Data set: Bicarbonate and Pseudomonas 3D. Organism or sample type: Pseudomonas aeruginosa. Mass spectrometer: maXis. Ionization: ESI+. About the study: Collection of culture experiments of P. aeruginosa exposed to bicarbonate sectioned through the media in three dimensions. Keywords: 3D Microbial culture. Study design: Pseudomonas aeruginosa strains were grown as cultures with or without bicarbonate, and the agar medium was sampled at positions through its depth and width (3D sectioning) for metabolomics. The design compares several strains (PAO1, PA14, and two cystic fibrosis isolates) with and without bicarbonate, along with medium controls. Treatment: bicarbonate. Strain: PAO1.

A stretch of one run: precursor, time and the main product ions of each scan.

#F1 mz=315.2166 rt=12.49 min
strong (>30%): 175.0623 188.0698 186.0537
medium (5-30%): 147.0609 255.1233 146.0593 315.2162 268.2624 232.1359 176.0641 218.1267 188.0154 130.0706 188.1145 269.2682 296.2001 253.1048 279.2355 95.0870 147.9985 199.0592 297.0937 124.0984 189.0471 198.0928 261.2203 300.2231 107.9693

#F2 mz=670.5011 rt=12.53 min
strong (>30%): 670.4990
medium (5-30%): 247.8291 558.3795 559.3820 337.2145 448.2355 107.0726 134.0629 124.0838 186.1475 447.2513 335.1721 367.2984 129.0540 329.1764 344.3834 614.2477 165.1102 245.0363 400.3296 90.0097 319.9802 473.1581 141.0756 205.1431 81.0682 109.0917 266.1977

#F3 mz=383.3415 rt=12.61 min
strong (>30%): 383.3392
medium (5-30%): 118.9770 101.0665 245.0797 148.0878 329.2664 345.2247 94.9973 237.1383 171.0872 209.1137 327.2460 111.0876 172.0952 342.3095 213.1486 214.2529 260.1642 286.1735 149.1273 258.0907 297.2749 299.1664 329.2159
weak (<5%): 197.0672 210.1037 381.2686 109.0957

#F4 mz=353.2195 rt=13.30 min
strong (>30%): 148.0850 230.1385
medium (5-30%): 124.0833 189.1074 255.1253 131.0585 107.0848 149.0876 85.0280 190.0978 230.1923 189.0086 199.1038 232.1507 213.1108 251.0845 177.1569 252.9021 169.0318 173.0798 184.0811 214.0986 133.9731 125.1033 160.0849 162.0855 135.1144 126.0746

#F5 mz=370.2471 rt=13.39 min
strong (>30%): 124.0844
medium (5-30%): 189.1126 268.2630 230.1405 230.8654 214.1045 122.9825 121.0283 99.0384 286.1668 148.0273 211.2095 299.8854 334.2846 310.2801 88.0701 125.0884 243.0085 312.9855 118.9055 241.9005 295.0788 287.1360 297.9677 158.9216 165.1172 279.8966 107.0808

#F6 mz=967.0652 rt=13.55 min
strong (>30%): 922.0128
medium (5-30%): 773.2225 834.2764 924.0286 822.4625 923.0120 790.6813 105.1415 825.3381 175.1491 791.2739 674.4408 923.1166 853.7603 704.6241 254.9007 858.0461 891.1406 274.9402 220.9911 484.3349 725.1008 292.9653 786.1158 289.9206 398.9224 808.6571 329.9194

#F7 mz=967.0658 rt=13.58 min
strong (>30%): 922.0083
medium (5-30%): 923.0067 805.0038 921.8770 368.9606 600.1259 838.6740 243.1292 869.6192 273.9588 852.9354 241.0755 749.3980 924.1163 367.3245 799.0367 814.5972 287.8874 804.8458 672.8051 541.2584 927.2622 479.8743 758.7373 821.4706 238.8769 788.8655 254.9799

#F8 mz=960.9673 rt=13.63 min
strong (>30%): 960.9675 109.0231 849.0861 835.1097 330.9096 508.0892 307.9281 867.8508 799.9481 250.9367 756.8394 830.2743 264.8695 882.3985
medium (5-30%): 282.0758 259.8533 86.0761 187.9062 213.1893 235.8972 509.3311 830.7326 861.9641 217.1196 824.6479 356.9342 824.3283 259.0208
